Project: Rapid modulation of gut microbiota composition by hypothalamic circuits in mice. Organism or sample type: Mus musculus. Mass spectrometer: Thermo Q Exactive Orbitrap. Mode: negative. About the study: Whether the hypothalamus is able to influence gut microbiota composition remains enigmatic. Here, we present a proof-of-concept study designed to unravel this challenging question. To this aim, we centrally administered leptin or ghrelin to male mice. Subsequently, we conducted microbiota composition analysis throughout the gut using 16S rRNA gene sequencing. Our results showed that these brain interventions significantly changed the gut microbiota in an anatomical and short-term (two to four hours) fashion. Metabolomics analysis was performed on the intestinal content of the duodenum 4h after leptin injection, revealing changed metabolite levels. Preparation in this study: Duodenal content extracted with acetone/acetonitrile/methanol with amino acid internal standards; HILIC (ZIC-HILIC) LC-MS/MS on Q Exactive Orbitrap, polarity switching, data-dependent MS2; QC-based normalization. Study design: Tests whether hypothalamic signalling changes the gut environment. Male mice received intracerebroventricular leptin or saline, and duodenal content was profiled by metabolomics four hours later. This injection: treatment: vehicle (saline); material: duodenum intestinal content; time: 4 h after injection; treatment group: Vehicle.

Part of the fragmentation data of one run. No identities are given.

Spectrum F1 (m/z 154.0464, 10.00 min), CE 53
m/z,intensidade
61.4008,847
71.5841,945
77.8061,968
91.2700,999

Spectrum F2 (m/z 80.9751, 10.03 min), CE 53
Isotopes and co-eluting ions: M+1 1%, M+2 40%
m/z,intensidade
71.5317,598
75.1517,632
80.9754,999

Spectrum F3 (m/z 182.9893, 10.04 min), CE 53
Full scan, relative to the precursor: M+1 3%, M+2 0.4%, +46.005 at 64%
m/z,intensidade
68.9958,999
112.9871,247

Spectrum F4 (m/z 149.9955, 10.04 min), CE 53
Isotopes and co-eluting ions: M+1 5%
m/z,intensidade
91.9902,509
106.0062,591
111.2853,354
149.9955,999

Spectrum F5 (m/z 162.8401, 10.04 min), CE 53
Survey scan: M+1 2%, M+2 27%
m/z,intensidade
76.0701,38
91.9907,46
161.0467,37
162.8405,999

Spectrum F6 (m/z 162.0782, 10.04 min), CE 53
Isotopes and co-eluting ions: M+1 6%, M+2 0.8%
m/z,intensidade
53.7029,575
69.3550,628
91.9886,999
101.5998,556
104.9751,553
155.0754,672

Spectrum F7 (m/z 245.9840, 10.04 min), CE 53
m/z,intensidade
61.9883,999
91.9905,44

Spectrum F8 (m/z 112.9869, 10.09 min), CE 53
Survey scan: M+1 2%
m/z,intensidade
68.9958,999
112.9870,40

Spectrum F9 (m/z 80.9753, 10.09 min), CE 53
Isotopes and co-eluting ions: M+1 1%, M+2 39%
m/z,intensidade
52.4627,965
54.7738,904
55.1584,999
68.4307,987

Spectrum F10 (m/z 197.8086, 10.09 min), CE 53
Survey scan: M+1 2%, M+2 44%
m/z,intensidade
160.8433,424
162.8404,999
197.8088,328

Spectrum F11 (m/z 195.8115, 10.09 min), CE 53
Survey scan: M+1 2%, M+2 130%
m/z,intensidade
160.8434,999
195.8118,205

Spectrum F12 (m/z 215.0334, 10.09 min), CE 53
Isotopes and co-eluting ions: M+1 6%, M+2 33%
m/z,intensidade
79.9578,451
91.9890,999
91.9939,451
117.1227,426
157.0913,486

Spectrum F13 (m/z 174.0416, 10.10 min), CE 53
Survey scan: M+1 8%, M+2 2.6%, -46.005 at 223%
m/z,intensidade
74.8843,102
86.0253,646
114.0211,999
174.0416,198

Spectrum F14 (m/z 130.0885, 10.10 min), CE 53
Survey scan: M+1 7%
m/z,intensidade
54.8102,153
56.7770,149
56.9683,142
58.3307,148
59.5837,149
91.9913,179
96.5007,206
97.1781,166
99.4789,163
130.0886,999

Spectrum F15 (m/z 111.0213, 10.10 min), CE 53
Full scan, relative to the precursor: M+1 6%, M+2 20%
m/z,intensidade
51.3146,127
55.6362,150
56.3555,149
80.6744,189
111.0215,999

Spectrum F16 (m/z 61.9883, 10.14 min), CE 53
m/z,intensidade
61.9883,999

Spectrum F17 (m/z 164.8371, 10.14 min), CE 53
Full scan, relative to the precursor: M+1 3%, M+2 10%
m/z,intensidade
50.4905,45
59.1778,38
88.2510,39
91.9935,62
108.4027,41
164.8373,999

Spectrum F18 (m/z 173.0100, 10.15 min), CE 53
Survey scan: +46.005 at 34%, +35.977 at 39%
m/z,intensidade
71.0141,519
91.9926,999
154.9492,969
167.1173,302

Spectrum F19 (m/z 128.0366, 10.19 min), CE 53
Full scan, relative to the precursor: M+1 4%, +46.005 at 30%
m/z,intensidade
56.5039,46
62.2516,58
77.2081,45
81.6366,59
84.7762,50
91.9883,76
91.9934,107
128.0368,999

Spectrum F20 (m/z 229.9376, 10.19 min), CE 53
m/z,intensidade
56.0024,88
68.9959,999
69.9994,299
91.9916,165
97.9324,548
112.9869,121
113.9904,169

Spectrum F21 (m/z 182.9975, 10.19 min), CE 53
m/z,intensidade
68.9958,999
80.9656,105
101.0255,116
112.9871,279

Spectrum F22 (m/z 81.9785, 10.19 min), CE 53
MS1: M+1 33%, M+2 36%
m/z,intensidade
58.5915,940
59.6409,923
63.9484,999

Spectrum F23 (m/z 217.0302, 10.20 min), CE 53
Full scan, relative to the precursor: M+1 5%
m/z,intensidade
91.9891,892
91.9938,999
97.1154,847
109.0325,825

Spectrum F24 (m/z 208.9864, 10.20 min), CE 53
m/z,intensidade
72.8795,250
91.9924,999
142.9995,348
185.7859,252

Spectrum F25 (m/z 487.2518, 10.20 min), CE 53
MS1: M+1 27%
m/z,intensidade
69.0121,237
73.0411,398
129.1045,999
186.1262,852
461.8072,318
487.2517,903

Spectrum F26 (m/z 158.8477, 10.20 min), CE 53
m/z,intensidade
91.9914,335
132.0608,343
147.9785,340
158.8476,999

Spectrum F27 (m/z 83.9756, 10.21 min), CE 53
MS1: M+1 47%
m/z,intensidade
56.9695,999
63.8188,755
64.4457,812
70.8974,925
77.9495,969

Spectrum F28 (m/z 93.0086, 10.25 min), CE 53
m/z,intensidade
56.0607,327
64.0066,350
65.0145,411
73.0133,386
93.0105,999

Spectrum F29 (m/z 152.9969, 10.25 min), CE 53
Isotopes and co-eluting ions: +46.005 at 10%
m/z,intensidade
78.9594,999
91.9926,96
152.9972,197

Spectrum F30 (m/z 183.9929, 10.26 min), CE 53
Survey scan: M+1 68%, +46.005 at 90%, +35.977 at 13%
m/z,intensidade
51.9946,101
58.9355,119
68.9959,999
69.9993,500
80.9659,372
102.0287,278
113.9905,161
160.9951,178

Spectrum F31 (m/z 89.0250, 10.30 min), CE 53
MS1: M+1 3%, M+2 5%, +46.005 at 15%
m/z,intensidade
71.0140,43
71.2611,10
87.0094,20
89.0251,999

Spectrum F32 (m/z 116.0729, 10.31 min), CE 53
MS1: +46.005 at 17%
m/z,intensidade
91.9906,540
91.9965,164
102.9379,178
116.0730,999

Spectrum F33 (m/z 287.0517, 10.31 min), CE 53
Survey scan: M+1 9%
m/z,intensidade
91.9929,142
94.0423,130
111.0214,999
141.8439,114

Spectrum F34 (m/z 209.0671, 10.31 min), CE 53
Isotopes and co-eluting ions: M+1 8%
m/z,intensidade
89.0812,851
89.0980,770
91.9884,918
91.9935,999

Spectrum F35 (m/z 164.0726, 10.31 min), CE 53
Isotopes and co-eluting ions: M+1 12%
m/z,intensidade
52.2351,999
62.9801,885
69.2136,883
73.5423,895

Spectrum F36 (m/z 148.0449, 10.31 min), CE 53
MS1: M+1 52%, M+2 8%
m/z,intensidade
73.3793,702
91.9924,999
107.1510,696
111.6324,750

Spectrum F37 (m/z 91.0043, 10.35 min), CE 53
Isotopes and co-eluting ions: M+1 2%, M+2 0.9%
m/z,intensidade
54.0628,999
60.0790,999

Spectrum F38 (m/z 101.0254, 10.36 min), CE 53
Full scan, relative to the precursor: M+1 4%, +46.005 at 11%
m/z,intensidade
57.0345,367
84.9520,578
91.9900,326
101.0259,999

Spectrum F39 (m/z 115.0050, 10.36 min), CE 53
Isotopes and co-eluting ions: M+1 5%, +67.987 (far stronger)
m/z,intensidade
59.5738,351
60.0321,336
71.0140,999
76.3852,395
85.7448,331
107.4070,377
110.4319,422

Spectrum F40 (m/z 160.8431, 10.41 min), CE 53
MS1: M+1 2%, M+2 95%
m/z,intensidade
67.9444,17
71.0142,15
85.0301,22
115.8692,17
142.9516,15
160.8435,999

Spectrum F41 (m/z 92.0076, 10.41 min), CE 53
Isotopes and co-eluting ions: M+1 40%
m/z,intensidade
52.0852,891
65.7870,793
77.2417,836
83.4135,999
88.2876,974

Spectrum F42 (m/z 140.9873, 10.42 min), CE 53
m/z,intensidade
55.0241,216
68.9959,233
76.9707,276
91.9926,999
129.9165,235

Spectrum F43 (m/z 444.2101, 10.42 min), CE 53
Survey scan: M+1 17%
m/z,intensidade
88.0410,352
91.9884,383
91.9935,510
128.0370,461
362.3399,256
444.2121,999

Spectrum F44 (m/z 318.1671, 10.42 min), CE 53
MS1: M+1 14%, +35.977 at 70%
m/z,intensidade
74.0251,522
91.9877,497
91.9928,999
124.8415,410
200.1434,379
318.1669,791

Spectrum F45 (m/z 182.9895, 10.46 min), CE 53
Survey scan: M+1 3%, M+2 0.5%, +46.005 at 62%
m/z,intensidade
68.9958,999
112.9871,273

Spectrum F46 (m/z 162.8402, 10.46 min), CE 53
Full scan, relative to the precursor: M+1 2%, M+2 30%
m/z,intensidade
64.6297,23
87.5900,28
91.9913,108
109.4553,28
125.5452,31
146.9082,26
156.7108,28
162.8405,999

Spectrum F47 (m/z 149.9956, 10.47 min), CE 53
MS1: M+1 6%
m/z,intensidade
53.9032,683
72.0646,674
91.9907,938
133.8625,777
149.9955,999

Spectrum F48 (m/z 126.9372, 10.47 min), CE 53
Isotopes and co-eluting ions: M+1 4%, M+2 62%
m/z,intensidade
70.4941,146
75.5493,146
82.9466,999
91.9879,264
121.5460,172

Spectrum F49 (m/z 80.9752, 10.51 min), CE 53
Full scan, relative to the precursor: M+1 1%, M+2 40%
m/z,intensidade
52.2104,942
55.3116,996
55.9433,999

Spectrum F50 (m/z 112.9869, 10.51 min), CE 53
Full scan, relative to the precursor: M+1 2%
m/z,intensidade
68.9958,999
112.9873,42

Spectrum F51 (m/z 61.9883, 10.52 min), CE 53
m/z,intensidade
61.9883,999
